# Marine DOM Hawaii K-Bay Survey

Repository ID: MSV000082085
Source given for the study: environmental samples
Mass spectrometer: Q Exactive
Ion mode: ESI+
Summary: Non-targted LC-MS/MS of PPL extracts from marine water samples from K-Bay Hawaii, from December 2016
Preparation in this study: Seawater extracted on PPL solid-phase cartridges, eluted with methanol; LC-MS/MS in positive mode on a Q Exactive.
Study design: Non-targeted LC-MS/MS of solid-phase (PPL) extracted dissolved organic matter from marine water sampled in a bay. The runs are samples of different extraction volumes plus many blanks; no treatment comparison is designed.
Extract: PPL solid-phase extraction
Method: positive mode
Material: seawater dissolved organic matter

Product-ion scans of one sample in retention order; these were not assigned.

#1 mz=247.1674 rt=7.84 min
{"msms": [[93.0572, 35], [124.0870, 999], [125.0909, 73], [148.0868, 30], [150.0916, 57], [218.9539, 83], [229.0760, 101], [247.1677, 53]]}

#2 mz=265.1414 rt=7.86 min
{"msms": [[87.0442, 418], [91.0545, 101], [95.0490, 98], [107.0855, 103], [109.1010, 226], [119.0854, 219], [121.1013, 218], [133.1013, 103], [145.1014, 277], [161.0959, 108], [163.0749, 110], [173.1330, 123], [187.1117, 122], [201.1272, 98], [205.1225, 267], [219.1380, 129], [229.1222, 103], [247.1327, 631], [247.1693, 231], [248.1352, 113], [249.1475, 117], [265.1418, 999]]}

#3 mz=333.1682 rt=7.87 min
{"msms": [[81.0701, 188], [93.0700, 170], [95.0856, 193], [107.0855, 221], [121.1012, 186], [123.0801, 178], [135.0804, 178], [135.1171, 165], [145.1014, 182], [149.0962, 224], [157.1012, 279], [163.1118, 174], [171.1163, 163], [185.1325, 202], [191.1066, 149], [213.1267, 192], [269.1534, 168], [287.1642, 284], [315.1639, 299], [315.1902, 300], [317.1742, 156], [333.1670, 999]]}

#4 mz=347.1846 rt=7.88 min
{"msms": [[93.0698, 77], [109.0648, 143], [119.0857, 156], [121.1014, 81], [133.1009, 76], [137.0957, 81], [145.1015, 118], [157.1015, 145], [159.1173, 81], [183.1169, 134], [213.1279, 76], [241.1588, 132], [283.1692, 174], [287.1643, 130], [301.1787, 145], [303.1569, 129], [311.1628, 75], [329.1743, 332], [329.2122, 73], [330.1743, 74], [331.1534, 75], [347.1840, 999]]}

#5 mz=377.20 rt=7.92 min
{"msms": [[93.0698, 388], [95.0856, 397], [107.0854, 410], [109.1014, 451], [119.0853, 930], [123.0803, 791], [147.1165, 384], [171.1169, 886], [229.1223, 325], [243.1378, 326], [297.1848, 345], [315.1586, 406], [315.1948, 770], [331.1900, 360], [333.2065, 408], [343.1535, 415], [343.1915, 770], [359.1859, 999], [359.2237, 323], [360.1848, 335], [361.1650, 919], [361.2028, 330]]}

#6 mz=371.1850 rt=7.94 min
{"msms": [[85.0650, 43], [93.0698, 40], [105.0700, 53], [107.0855, 121], [109.0648, 72], [123.0807, 44], [124.0868, 44], [131.0851, 53], [135.0802, 56], [149.0963, 117], [157.1010, 42], [159.1181, 42], [161.0959, 41], [167.1067, 51], [173.1329, 44], [183.1167, 48], [325.1798, 50], [331.1515, 42], [331.1866, 67], [337.1606, 51], [353.1753, 42], [371.1837, 999]]}

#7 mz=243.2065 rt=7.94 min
{"msms": [[88.1122, 271], [96.0807, 102], [100.0757, 173], [107.9668, 55], [155.1179, 999], [156.1216, 87], [197.1330, 56], [225.1959, 129], [226.1799, 52], [243.2070, 850]]}

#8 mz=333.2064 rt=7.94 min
{"msms": [[105.0702, 320], [107.0859, 480], [109.1018, 344], [121.1018, 380], [123.0806, 278], [133.1015, 327], [139.0760, 317], [145.1017, 315], [157.1017, 362], [159.1177, 180], [163.1125, 185], [171.1175, 393], [187.1111, 256], [213.1284, 311], [269.1531, 285], [287.1644, 301], [297.1845, 296], [315.1589, 301], [315.1959, 472], [316.1961, 366], [317.1761, 326], [333.2062, 999]]}

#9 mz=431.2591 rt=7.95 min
{"msms": [[81.0699, 15], [90.9767, 22], [91.0550, 15], [93.0699, 16], [109.1013, 22], [111.0803, 13], [119.0855, 22], [121.1008, 18], [123.0804, 19], [133.1012, 14], [145.1008, 14], [147.1173, 15], [158.9643, 24], [159.1174, 21], [163.1107, 18], [175.1124, 14], [199.1117, 18], [226.9528, 19], [303.1547, 15], [371.2404, 19], [395.2243, 13], [431.2610, 999]]}

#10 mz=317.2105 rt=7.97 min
{"msms": [[93.0700, 468], [95.0857, 349], [107.0852, 216], [121.0651, 376], [133.1013, 347], [139.0753, 862], [145.1015, 331], [149.0960, 337], [161.0599, 478], [183.1164, 354], [197.0959, 373], [197.1320, 346], [201.1276, 412], [211.1118, 215], [215.1438, 343], [253.1225, 382], [257.1541, 356], [257.1896, 360], [271.1689, 314], [299.1633, 420], [299.2009, 541], [317.2109, 999]]}

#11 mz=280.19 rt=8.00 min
{"msms": [[82.9449, 36], [83.0493, 77], [95.0857, 43], [105.0700, 44], [107.0856, 35], [109.1010, 38], [119.0853, 39], [121.0648, 34], [121.1012, 83], [133.1013, 84], [147.1174, 39], [157.1021, 44], [157.1220, 160], [159.1173, 43], [221.1546, 33], [234.9541, 47], [235.1319, 34], [245.1172, 36], [245.1542, 93], [257.9690, 45], [263.1656, 150], [280.1877, 999]]}

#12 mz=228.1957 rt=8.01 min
{"msms": [[81.0701, 395], [83.0857, 313], [93.0701, 118], [95.0856, 999], [97.0648, 123], [97.1014, 237], [105.0700, 94], [107.0855, 91], [109.1013, 599], [111.0803, 126], [119.0855, 127], [123.1169, 94], [133.1013, 249], [147.1170, 149], [151.1485, 130], [163.9402, 112], [175.1481, 631], [176.1517, 95], [181.9511, 111], [193.1590, 331], [211.1693, 94], [228.1961, 103]]}

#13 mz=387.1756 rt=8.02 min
{"msms": [[81.0699, 65], [95.0858, 67], [107.0857, 85], [109.1012, 54], [121.1011, 61], [131.0852, 48], [133.1010, 52], [135.1165, 44], [149.0962, 61], [157.1017, 46], [159.0804, 45], [167.1073, 45], [171.1171, 52], [199.1477, 47], [203.1050, 46], [241.1599, 46], [325.1421, 49], [347.1828, 130], [369.1678, 84], [369.2076, 50], [370.1707, 46], [387.1748, 999]]}

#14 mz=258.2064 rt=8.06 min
{"msms": [[81.0701, 883], [83.0857, 160], [85.0650, 735], [91.0541, 151], [95.0856, 771], [97.0648, 132], [97.1011, 129], [105.0700, 166], [119.0853, 162], [123.1166, 165], [147.1170, 670], [148.1200, 154], [165.1277, 564], [182.1540, 198], [183.1381, 441], [200.1644, 999], [201.1485, 335], [201.1675, 177], [226.2172, 135], [240.1960, 353], [240.2686, 518], [241.2716, 148]]}

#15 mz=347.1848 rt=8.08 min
{"msms": [[81.0703, 105], [83.0493, 66], [95.0493, 65], [95.0856, 112], [105.0699, 136], [119.0857, 144], [135.0807, 62], [139.0757, 72], [145.1017, 59], [171.1170, 69], [187.1115, 68], [241.1230, 58], [241.1589, 57], [255.1749, 60], [283.1684, 145], [287.1624, 59], [301.1783, 121], [311.1631, 136], [329.1743, 220], [330.1755, 69], [331.1893, 132], [347.1842, 999]]}

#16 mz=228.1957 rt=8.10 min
{"msms": [[81.0701, 406], [83.0857, 355], [93.0700, 114], [95.0857, 999], [97.0650, 77], [97.1013, 262], [105.0700, 76], [107.0854, 74], [109.1013, 630], [111.0806, 96], [119.0856, 176], [123.1170, 88], [133.1013, 217], [137.0964, 83], [147.1169, 123], [151.1483, 102], [175.1483, 633], [176.1517, 129], [193.1588, 250], [211.1696, 79], [212.0658, 126], [228.1975, 107]]}

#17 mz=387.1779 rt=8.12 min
{"msms": [[81.0700, 53], [87.0442, 50], [91.0542, 45], [95.0494, 45], [95.0860, 48], [105.0700, 72], [107.0855, 53], [109.0647, 37], [117.0702, 40], [119.0859, 42], [123.0805, 42], [133.1015, 39], [135.0806, 49], [143.0851, 39], [149.0964, 46], [157.1012, 48], [199.1115, 40], [243.1005, 41], [294.2019, 37], [343.1879, 48], [347.1827, 64], [387.1775, 999]]}

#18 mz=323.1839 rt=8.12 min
{"msms": [[87.0441, 367], [95.0856, 243], [105.0700, 117], [107.0856, 214], [119.0853, 121], [121.1013, 114], [133.1011, 111], [137.0965, 123], [157.1012, 117], [157.1225, 999], [161.0960, 109], [205.1230, 109], [247.1685, 102], [259.1690, 102], [261.1846, 235], [277.1796, 125], [283.1297, 106], [289.1805, 120], [306.1753, 101], [307.1543, 195], [307.1883, 133], [323.1849, 711]]}

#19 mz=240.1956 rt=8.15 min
{"msms": [[79.0546, 75], [81.0701, 281], [83.0858, 199], [93.0701, 146], [95.0856, 459], [97.0649, 77], [97.1012, 213], [107.0856, 251], [109.1014, 137], [111.0802, 84], [119.0857, 73], [121.1013, 444], [135.0803, 74], [135.1166, 317], [138.1277, 137], [163.1121, 126], [177.1640, 221], [181.1227, 83], [194.1906, 667], [195.1749, 76], [212.2012, 125], [240.1960, 999]]}

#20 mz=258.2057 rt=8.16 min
{"msms": [[81.0700, 114], [83.0856, 86], [95.0854, 123], [97.1013, 155], [107.0856, 79], [109.1013, 56], [121.1014, 130], [131.0855, 53], [135.1168, 49], [138.1276, 57], [177.1638, 115], [194.1906, 248], [195.1935, 74], [240.1960, 999], [240.2685, 201], [241.1227, 54], [241.1993, 237], [241.2722, 50]]}

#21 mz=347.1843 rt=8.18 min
{"msms": [[80.9480, 72], [81.0700, 66], [95.0858, 70], [109.0646, 67], [119.0855, 81], [121.1014, 81], [133.1012, 72], [157.1013, 70], [159.1171, 65], [171.1169, 67], [175.1117, 71], [197.1321, 68], [255.1733, 63], [283.1693, 84], [301.1802, 169], [302.1767, 67], [329.1391, 72], [329.1761, 185], [330.1756, 64], [331.1539, 70], [331.1898, 64], [347.1846, 999]]}

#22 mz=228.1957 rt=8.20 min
{"msms": [[81.0701, 397], [83.0857, 354], [93.0699, 132], [95.0856, 999], [96.0890, 89], [97.0648, 77], [97.1013, 286], [107.0856, 81], [109.1012, 637], [111.0804, 116], [119.0856, 184], [123.1168, 85], [133.1012, 221], [137.0961, 85], [147.1169, 111], [149.1328, 65], [151.1481, 109], [175.1482, 667], [176.1516, 135], [193.1588, 308], [211.1691, 98], [228.1968, 112]]}

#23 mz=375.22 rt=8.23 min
{"msms": [[81.0701, 40], [91.0545, 41], [95.0857, 67], [109.0650, 52], [119.0852, 43], [133.1010, 49], [145.1009, 60], [157.1023, 47], [159.1171, 41], [171.1164, 46], [173.1334, 49], [187.1129, 40], [223.1481, 40], [289.1762, 47], [297.1471, 39], [313.1784, 45], [331.1912, 44], [339.1945, 38], [357.1675, 65], [357.2076, 71], [359.1870, 107], [375.2144, 999]]}

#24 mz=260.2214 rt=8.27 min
{"msms": [[88.0758, 515], [106.0864, 999], [107.0896, 47], [147.1168, 32], [199.1694, 270], [200.1730, 38], [201.1272, 38], [242.2114, 41], [243.1379, 50], [260.2210, 150]]}

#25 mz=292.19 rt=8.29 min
{"msms": [[81.0700, 39], [95.0857, 65], [107.0856, 63], [109.0652, 30], [119.0855, 77], [121.1011, 62], [123.0803, 61], [131.0855, 32], [133.1011, 36], [145.1011, 35], [149.0961, 34], [159.1166, 58], [173.1324, 66], [189.1270, 30], [190.1225, 92], [219.1741, 30], [229.1585, 55], [247.1699, 70], [257.1530, 97], [275.1288, 34], [275.1635, 131], [292.1878, 999]]}

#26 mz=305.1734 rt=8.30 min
{"msms": [[81.0700, 73], [93.0699, 133], [95.0856, 205], [97.0648, 82], [107.0857, 139], [109.0649, 64], [109.1014, 60], [119.0858, 79], [121.1013, 135], [133.1011, 73], [145.1009, 67], [159.1171, 136], [171.1172, 63], [173.1328, 135], [177.1275, 60], [185.1320, 71], [199.1481, 71], [245.1545, 69], [259.1697, 130], [287.1637, 259], [287.1981, 69], [305.1732, 999]]}

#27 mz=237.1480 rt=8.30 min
{"msms": [[81.0701, 154], [83.0495, 259], [83.0857, 226], [93.0699, 168], [95.0856, 181], [107.0856, 350], [109.0648, 163], [109.1012, 231], [111.0441, 295], [121.1012, 282], [125.0959, 161], [133.1012, 177], [137.0960, 235], [149.1327, 409], [159.1171, 278], [161.0961, 270], [173.1321, 138], [177.1275, 366], [179.1066, 699], [195.1380, 735], [219.1383, 196], [237.1485, 999]]}

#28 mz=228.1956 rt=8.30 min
{"msms": [[81.0701, 378], [83.0857, 361], [93.0700, 146], [95.0856, 999], [96.0890, 91], [97.0649, 101], [97.1013, 252], [107.0859, 81], [109.1013, 647], [111.0806, 106], [119.0855, 130], [133.1013, 188], [135.1169, 81], [137.0965, 82], [147.1170, 128], [151.1481, 103], [175.1484, 644], [176.1516, 102], [193.1587, 299], [211.1694, 75], [212.0659, 103], [228.1971, 136]]}

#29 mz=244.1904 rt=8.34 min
{"msms": [[81.0702, 116], [83.0858, 132], [93.0701, 99], [95.0856, 124], [97.0651, 46], [107.0856, 115], [121.1014, 110], [135.1170, 102], [149.1327, 312], [157.1016, 46], [159.1173, 48], [166.1592, 229], [167.1432, 130], [171.1166, 46], [184.1690, 44], [185.1328, 50], [191.1789, 46], [194.1542, 42], [199.1108, 50], [212.1648, 999], [213.1684, 161], [227.1420, 43]]}

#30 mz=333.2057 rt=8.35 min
{"msms": [[95.0855, 219], [107.0855, 121], [109.0650, 177], [109.1014, 202], [119.0858, 286], [121.1011, 101], [123.0807, 103], [133.1013, 104], [145.1016, 216], [147.0807, 102], [157.1014, 223], [159.1171, 216], [171.1173, 101], [185.1326, 121], [269.1537, 124], [287.1635, 105], [297.1852, 103], [315.1571, 193], [315.1952, 296], [316.1946, 193], [317.1747, 339], [333.2052, 999]]}

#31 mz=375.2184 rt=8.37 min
{"msms": [[83.0496, 44], [87.0442, 45], [107.0860, 57], [135.0808, 55], [145.1005, 48], [149.0961, 46], [183.1174, 45], [187.1123, 48], [195.1166, 52], [197.1328, 50], [209.1324, 64], [213.1281, 48], [247.1321, 44], [255.1387, 53], [257.1536, 44], [311.1627, 41], [313.1784, 50], [329.1769, 50], [339.1970, 42], [357.1696, 46], [357.2075, 56], [375.2147, 999]]}

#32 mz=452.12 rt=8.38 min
{"msms": [[138.1279, 999], [139.1313, 126], [288.2310, 58], [290.2476, 213], [291.2509, 116], [416.1441, 53], [452.1212, 871]]}

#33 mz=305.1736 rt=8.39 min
{"msms": [[81.0702, 76], [95.0857, 93], [107.0855, 175], [109.1013, 89], [119.0854, 77], [121.1012, 91], [133.1015, 80], [145.1017, 74], [157.1007, 81], [159.1173, 158], [171.1165, 150], [173.0962, 83], [173.1325, 79], [205.1224, 79], [219.1747, 91], [241.1585, 82], [245.1535, 164], [259.1684, 230], [265.1059, 88], [287.1636, 267], [288.1666, 79], [305.1734, 999]]}

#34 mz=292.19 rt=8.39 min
{"msms": [[91.0543, 133], [95.0859, 61], [97.0653, 60], [107.0862, 114], [109.0643, 80], [109.1012, 76], [119.0856, 146], [121.1015, 66], [123.0802, 65], [145.1010, 68], [171.1176, 64], [173.1327, 126], [190.1222, 261], [205.1217, 58], [219.1743, 71], [229.1585, 73], [233.1538, 136], [247.1697, 161], [257.1539, 152], [261.1468, 57], [275.1636, 342], [292.1862, 999]]}

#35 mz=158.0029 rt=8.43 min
{"msms": [[78.9974, 89], [90.9768, 117], [97.0077, 417], [102.0915, 147], [106.9920, 380], [125.0026, 999], [125.9612, 35], [128.9508, 156], [135.9456, 59], [146.9614, 107], [148.0186, 40], [153.9561, 55]]}

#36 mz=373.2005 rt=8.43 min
{"msms": [[81.0699, 39], [90.9767, 65], [95.0859, 39], [107.0855, 57], [109.0648, 37], [109.1017, 38], [121.1010, 47], [133.1015, 41], [149.0966, 38], [157.1013, 69], [161.0963, 36], [171.0795, 36], [187.1133, 55], [209.1337, 36], [220.9353, 36], [229.1227, 34], [231.0995, 38], [267.1393, 37], [309.1845, 47], [311.1992, 38], [355.1525, 41], [373.1992, 999]]}

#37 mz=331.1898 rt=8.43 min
{"msms": [[83.0496, 81], [91.0542, 76], [93.0698, 75], [95.0857, 81], [109.0647, 95], [113.0596, 324], [119.0854, 196], [133.1012, 102], [135.0806, 175], [145.1012, 76], [159.1171, 79], [161.1323, 69], [163.1116, 73], [171.1170, 98], [183.1180, 75], [187.1122, 69], [211.1484, 68], [267.1739, 67], [285.1844, 250], [295.1679, 83], [313.1810, 316], [331.1891, 999]]}

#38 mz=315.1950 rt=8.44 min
{"msms": [[81.0700, 150], [95.0857, 166], [107.0857, 78], [109.0650, 49], [109.1014, 59], [125.0959, 66], [131.0858, 68], [133.1010, 62], [143.0851, 52], [145.1018, 82], [147.1171, 65], [157.1010, 89], [159.0805, 66], [171.1171, 68], [210.9513, 59], [213.1270, 53], [255.1747, 48], [269.1550, 77], [269.1887, 53], [297.1508, 74], [297.1847, 217], [315.1940, 999]]}

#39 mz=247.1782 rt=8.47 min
{"msms": [[124.0871, 971], [125.0907, 75], [148.0869, 34], [247.1784, 999]]}

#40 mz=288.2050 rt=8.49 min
{"msms": [[90.9768, 151], [220.9348, 48], [247.1782, 999], [248.1815, 230]]}

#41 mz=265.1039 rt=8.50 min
{"msms": [[100.1122, 191], [225.1965, 999], [265.1046, 314]]}

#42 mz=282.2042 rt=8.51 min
{"msms": [[81.0701, 23], [83.0856, 31], [85.0650, 29], [91.0544, 22], [93.0697, 29], [95.0492, 22], [95.0856, 82], [97.0651, 22], [107.0857, 82], [109.0644, 25], [109.1011, 38], [119.0855, 24], [121.1014, 43], [147.1178, 28], [161.1342, 29], [195.1160, 25], [237.1649, 21], [242.2858, 44], [247.1690, 31], [265.1801, 48], [282.2025, 999]]}

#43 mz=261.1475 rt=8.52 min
{"msms": [[90.9767, 999], [95.0855, 40], [113.0598, 205], [114.0631, 172], [119.0855, 36], [145.1005, 40], [175.0743, 36], [201.1261, 35], [203.0705, 32], [238.9281, 33], [243.1375, 71], [261.1482, 110]]}

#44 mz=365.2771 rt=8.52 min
{"msms": [[107.0855, 20], [125.0965, 30], [126.0526, 579], [127.0559, 22], [240.2322, 339], [241.2353, 76], [262.2138, 470], [263.2175, 110], [285.1850, 22], [307.2714, 607], [308.2746, 153], [343.1122, 30], [365.2775, 999]]}

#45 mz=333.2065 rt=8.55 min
{"msms": [[93.0697, 146], [95.0855, 342], [101.0595, 410], [107.0854, 294], [109.1010, 364], [111.0441, 700], [119.0857, 289], [129.0543, 424], [133.1013, 259], [135.1166, 378], [143.0854, 270], [145.1012, 145], [147.0650, 336], [153.1275, 336], [171.1377, 332], [273.1845, 128], [287.2005, 358], [297.1833, 147], [315.1580, 135], [315.1950, 546], [317.1738, 265], [333.2044, 999]]}

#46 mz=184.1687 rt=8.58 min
{"msms": [[84.9599, 999], [102.9703, 210], [114.9565, 58], [115.9640, 40], [116.0021, 34], [116.9717, 84], [117.9798, 142], [120.9809, 69], [125.9862, 71], [132.9668, 46], [134.0120, 56], [143.9971, 195], [161.9696, 43], [162.0076, 230], [184.1697, 239]]}

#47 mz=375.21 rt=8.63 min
{"msms": [[78.9725, 62], [87.0439, 77], [93.0699, 66], [95.0492, 87], [107.0855, 76], [119.0854, 107], [131.0854, 85], [133.1011, 73], [135.0803, 89], [135.1168, 73], [149.0960, 78], [163.1127, 61], [175.0747, 65], [249.1632, 65], [283.1706, 85], [315.1555, 93], [339.1954, 83], [339.8416, 62], [341.1742, 78], [357.2063, 72], [359.1831, 77], [375.2152, 999]]}

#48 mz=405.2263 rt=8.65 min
{"msms": [[81.0703, 65], [84.0810, 48], [93.0701, 69], [95.0858, 95], [97.0659, 54], [107.0854, 88], [109.1014, 63], [119.0857, 122], [121.1011, 87], [159.1174, 91], [161.0967, 59], [207.1378, 81], [236.2635, 54], [327.1939, 70], [343.1907, 79], [371.1857, 102], [387.1725, 77], [389.1973, 113], [405.2277, 999]]}

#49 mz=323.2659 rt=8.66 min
{"msms": [[87.0442, 79], [262.2139, 999], [263.2175, 200], [323.2663, 353]]}

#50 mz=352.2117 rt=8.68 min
{"msms": [[80.9480, 104], [84.0809, 104], [86.0965, 999], [93.0699, 60], [97.0651, 99], [107.0854, 87], [119.0853, 176], [121.1014, 185], [123.0804, 110], [133.1016, 108], [147.1167, 168], [148.0867, 127], [159.1167, 110], [165.0910, 384], [165.1276, 165], [183.1013, 121], [193.1221, 249], [230.1400, 470], [289.1788, 126], [317.1745, 58], [335.1847, 136], [352.2118, 668]]}

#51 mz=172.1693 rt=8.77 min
{"msms": [[99.0033, 92], [100.1121, 45], [109.1013, 43], [121.0045, 79], [122.0192, 586], [125.9608, 33], [130.0099, 195], [130.0611, 63], [130.9663, 77], [132.0036, 198], [139.0152, 37], [148.9770, 138], [150.0142, 999], [172.1696, 707]]}

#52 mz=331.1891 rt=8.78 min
{"msms": [[93.0698, 246], [95.0858, 252], [105.0698, 342], [107.0857, 290], [119.0855, 234], [121.0645, 242], [121.1013, 249], [133.1012, 364], [135.0801, 252], [145.1012, 313], [157.1016, 366], [161.0957, 235], [183.1162, 260], [187.1119, 251], [201.1279, 286], [211.1124, 244], [285.1843, 295], [291.0714, 233], [295.1719, 242], [313.1792, 999], [315.1608, 288], [315.1959, 604]]}

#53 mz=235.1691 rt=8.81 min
{"msms": [[93.0701, 51], [105.0698, 34], [119.0857, 112], [133.1013, 125], [137.0960, 87], [161.0963, 208], [175.1120, 30], [175.1482, 31], [177.0545, 34], [179.1068, 999], [180.1102, 168], [235.1694, 256]]}

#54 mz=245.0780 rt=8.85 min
{"msms": [[227.2565, 6], [241.0021, 12], [245.0783, 999]]}

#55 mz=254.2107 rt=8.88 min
{"msms": [[79.0546, 130], [81.0700, 271], [83.0856, 175], [86.0601, 201], [95.0856, 387], [97.0650, 72], [97.1014, 71], [100.0757, 533], [107.0855, 133], [109.1012, 355], [121.1012, 175], [123.1167, 155], [124.1119, 113], [135.1166, 231], [138.1276, 177], [149.1326, 112], [152.1436, 174], [187.0243, 71], [191.1794, 115], [195.1374, 253], [208.2061, 368], [254.2113, 999]]}

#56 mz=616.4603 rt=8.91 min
{"msms": [[99.0803, 50], [115.0755, 81], [117.0910, 999], [118.0945, 59], [175.1329, 423], [233.1745, 111], [447.3470, 92]]}

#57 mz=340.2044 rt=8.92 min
{"msms": [[84.0809, 308], [130.0862, 999], [131.0902, 69], [149.0233, 321], [150.0269, 75], [177.0552, 72]]}

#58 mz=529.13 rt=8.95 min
{"msms": [[84.9597, 70], [103.0067, 31], [207.0330, 58], [225.0435, 372], [226.0471, 31], [243.0538, 143], [251.0225, 297], [252.0259, 45], [269.0329, 580], [270.0362, 67], [287.0421, 38], [307.0482, 999], [308.0517, 143], [325.0592, 592], [326.0623, 99], [348.0754, 48]]}

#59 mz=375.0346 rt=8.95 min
{"msms": [[130.0864, 89], [245.0785, 999], [246.0819, 173]]}

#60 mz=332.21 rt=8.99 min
{"msms": [[95.0856, 34], [114.0549, 98], [129.0182, 43], [156.0655, 999], [157.0692, 89], [166.0497, 31], [184.0608, 74], [230.1387, 150], [315.1950, 53]]}

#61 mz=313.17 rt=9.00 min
{"msms": [[77.8821, 353], [81.0701, 999], [91.9276, 486], [95.0859, 492], [119.0856, 660], [121.1015, 595], [126.8344, 532], [133.1013, 461], [135.1163, 503], [148.0631, 431], [149.1332, 473], [157.1024, 554], [177.0544, 477], [186.1046, 440], [207.1182, 482], [258.1192, 570], [267.1366, 747], [273.1445, 474], [297.1348, 492]]}

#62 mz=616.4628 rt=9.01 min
{"msms": [[99.0806, 57], [115.0753, 128], [117.0910, 999], [118.0941, 82], [175.1330, 394], [176.1361, 50], [233.1748, 156], [291.2154, 35], [447.3466, 70], [448.3501, 35]]}

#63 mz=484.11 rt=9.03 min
{"msms": [[84.0810, 374], [87.0442, 32], [101.0596, 31], [130.0862, 999], [131.0896, 40], [173.1328, 30], [357.1666, 40], [357.2037, 191]]}
